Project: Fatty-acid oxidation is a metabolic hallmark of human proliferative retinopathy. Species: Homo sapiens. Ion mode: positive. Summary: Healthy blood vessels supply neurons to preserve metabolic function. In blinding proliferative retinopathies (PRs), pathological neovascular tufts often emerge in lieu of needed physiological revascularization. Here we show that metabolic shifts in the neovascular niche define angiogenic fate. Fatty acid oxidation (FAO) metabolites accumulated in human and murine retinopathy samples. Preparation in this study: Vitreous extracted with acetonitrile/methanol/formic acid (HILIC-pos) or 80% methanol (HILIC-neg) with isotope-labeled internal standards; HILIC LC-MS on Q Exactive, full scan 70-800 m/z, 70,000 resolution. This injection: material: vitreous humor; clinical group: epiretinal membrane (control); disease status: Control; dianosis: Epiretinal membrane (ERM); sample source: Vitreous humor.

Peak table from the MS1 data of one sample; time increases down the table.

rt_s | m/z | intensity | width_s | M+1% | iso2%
520 | 356.981 | 2.1e5 | 5 | - | -
520 | 180.073 | 1.7e5 | 3 | - | -
520 | 296.943 | 1.7e5 | 4 | - | -
520 | 237.021 | 1.4e5 | 4 | - | -
520 | 258.964 | 1.4e5 | 4 | 21 | -
520 | 95.545 | 1.3e5 | 6 | - | -
520 | 252.948 | 1.1e5 | 3 | - | -
520 | 214.084 | 1.1e5 | 8 | - | -
520 | 384.926 | 1.0e5 | 3 | 26 | -
520 | 382.941 | 1.0e5 | 5 | - | -
520 | 293.047 | 9.8e4 | 6 | - | -
520 | 155.030 | 9.8e4 | 7 | - | -
520 | 383.929 | 9.3e4 | 4 | - | -
520 | 203.007 | 8.6e4 | 7 | - | -
520 | 392.287 | 8.5e4 | 3 | - | -
520 | 239.016 | 8.0e4 | 7 | - | -
521 | 83.039 | 4.1e5 | 4 | - | -
521 | 91.542 | 1.6e5 | 6 | - | -
521 | 219.985 | 1.2e5 | 3 | - | -
521 | 173.081 | 1.1e5 | 17 | - | -
521 | 74.531 | 1.0e5 | 5 | - | -
521 | 168.565 | 9.8e4 | 5 | - | -
521 | 119.086 | 9.5e4 | 9 | - | -
521 | 148.027 | 8.7e4 | 4 | - | -
521 | 220.981 | 7.9e4 | 3 | - | -
521 | 151.085 | 1.2e5 | 4 | - | -
521 | 203.076 | 1.1e5 | 5 | - | -
521 | 133.086 | 9.7e4 | 9 | - | -
521 | 265.023 | 8.6e4 | 4 | - | -
521 | 295.969 | 8.6e4 | 5 | - | -
521 | 101.060 | 7.9e4 | 5 | - | -
522 | 129.066 | 1.1e6 | 4 | - | -
522 | 130.086 | 7.9e5 | 3 | - | -
522 | 163.123 | 4.2e5 | 5 | 15 | -
522 | 101.071 | 9.0e4 | 10 | - | -
523 | 262.129 | 3.2e5 | 4 | 12 | -
523 | 262.165 | 1.9e5 | 5 | - | -
523 | 161.096 | 7.9e4 | 6 | - | -
523 | 257.939 | 1.5e5 | 2 | - | -
523 | 215.089 | 8.5e4 | 8 | - | -
